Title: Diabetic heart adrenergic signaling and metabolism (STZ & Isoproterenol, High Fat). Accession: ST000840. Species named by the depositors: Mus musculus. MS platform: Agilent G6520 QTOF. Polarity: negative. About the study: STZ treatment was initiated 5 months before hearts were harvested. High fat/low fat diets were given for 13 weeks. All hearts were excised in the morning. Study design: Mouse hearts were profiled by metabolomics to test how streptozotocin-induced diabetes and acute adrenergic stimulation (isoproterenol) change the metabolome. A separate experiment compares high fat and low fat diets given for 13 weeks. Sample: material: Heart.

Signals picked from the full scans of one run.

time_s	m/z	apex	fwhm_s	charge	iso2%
1080	194.896	2.1e3	10	-	-
1081	364.219	1.5e3	115	-	-
1087	233.025	1.4e3	7	-	-
1089	513.274	1.5e3	8	-	-
1090	347.074	1.7e3	27	-	-
1096	504.278	1.7e3	26	-	-
1096	262.991	1.4e3	41	-	-
1097	194.895	2.0e3	10	-	-
1099	530.293	1.4e3	56	-	-
1100	194.900	2.3e3	19	-	-
1101	249.023	1.6e3	67	-	-
1102	473.249	1.9e3	8	-	-
1102	504.277	1.4e3	43	-	-
1105	247.029	2.8e3	26	-	-
1106	205.060	1.6e3	12	-	-
1106	257.911	1.5e3	51	-	-
1106	513.271	1.4e3	57	-	-
1107	289.893	1.6e3	71	-	-
1108	435.263	2.4e3	111	-	-
1112	194.902	2.3e3	7	-	-
1112	473.256	1.9e3	192	-	-
1112	450.290	1.8e3	178	-	-
1117	491.240	1.6e3	15	-	-
1117	233.034	1.4e3	17	-	-
1120	173.068	1.8e3	15	-	-
1122	187.085	2.8e3	11	-	-
1124	247.028	3.0e3	58	-	-
1127	470.233	1.4e3	34	-	-
1130	477.243	1.4e3	21	-	-
1133	490.266	1.5e3	57	-	-
1134	210.919	6.5e3	902	-	-
1136	288.894	8.9e3	243	-	-
1138	450.287	1.6e3	5	-	-
1141	366.869	2.5e3	98	-	-
1142	138.959	1.5e3	11	-	-
1144	339.017	1.4e3	38	-	-
1145	268.886	2.2e3	484	-	-
1146	491.240	1.4e3	17	-	-
1146	188.968	1.5e3	14	-	-
1146	505.257	1.4e3	30	-	-
1151	287.896	3.2e3	122	-	-
1154	118.933	1.5e3	11	-	-
1157	396.844	1.6e3	42	-	-
1159	366.894	2.7e3	6	-	-
1159	450.290	1.5e3	63	-	-
1159	197.945	1.4e3	12	-	-
1160	198.942	4.4e3	12	1	12
1160	270.921	2.9e3	7	-	-
1160	233.032	1.3e3	7	-	-
1162	274.866	1.6e3	57	1	-
1163	345.069	1.7e3	9	-	-
1169	209.922	1.9e3	357	-	-
1170	272.869	1.4e3	67	-	-
1174	294.876	1.4e3	13	-	-
1175	247.029	2.5e3	117	-	-
1177	208.922	1.4e4	871	-	-
1182	262.991	1.6e3	80	-	-
1183	581.341	1.7e3	115	-	-
1184	262.993	1.5e3	8	-	-
1185	274.868	1.7e3	13	-	-
1185	530.299	1.4e3	10	-	-
1187	336.881	3.7e3	95	-	-
1192	121.021	2.2e3	10	-	-
1192	435.263	1.8e3	81	1	-
1193	463.250	2.5e3	43	-	-
1193	165.009	1.7e3	9	-	-
1195	274.865	1.7e3	9	-	-
1202	214.901	3.8e3	602	-	-
1205	288.894	9.6e3	464	1	-
1205	311.889	1.5e3	167	-	-
1206	233.911	8.4e3	636	-	-
1206	116.953	2.0e3	121	-	-
1206	274.037	1.4e3	39	-	-
1207	477.248	1.5e3	99	-	-
1213	232.911	4.7e4	697	-	-
1213	194.895	2.6e3	19	-	-
1215	463.251	2.1e3	28	-	-
1217	234.909	7.3e3	656	1	-
1217	293.875	1.8e3	151	-	-
1219	194.906	3.1e3	6	-	-
1221	293.875	2.3e3	381	-	-
1222	310.886	5.1e3	515	-	-
1223	294.874	2.0e3	253	-	-
1228	156.936	1.7e3	292	-	-
1230	262.991	1.9e3	55	-	-
1233	257.911	1.7e3	117	-	-
1233	462.253	1.5e3	36	-	-
1236	286.896	2.0e4	714	-	-
1239	364.871	4.9e3	432	-	-
1241	196.892	3.5e3	392	-	-
1241	136.883	1.6e3	30	-	-
1242	287.897	3.6e3	383	-	-
1243	408.265	1.6e3	9	-	-
1244	194.896	1.1e4	28	-	-
1244	272.869	5.7e3	28	-	-
1244	116.921	2.7e3	24	-	-
1244	289.894	1.6e3	164	-	-
1244	273.867	1.6e3	18	-	-
1244	350.843	1.4e3	30	-	-
1246	134.885	4.0e3	24	-	-
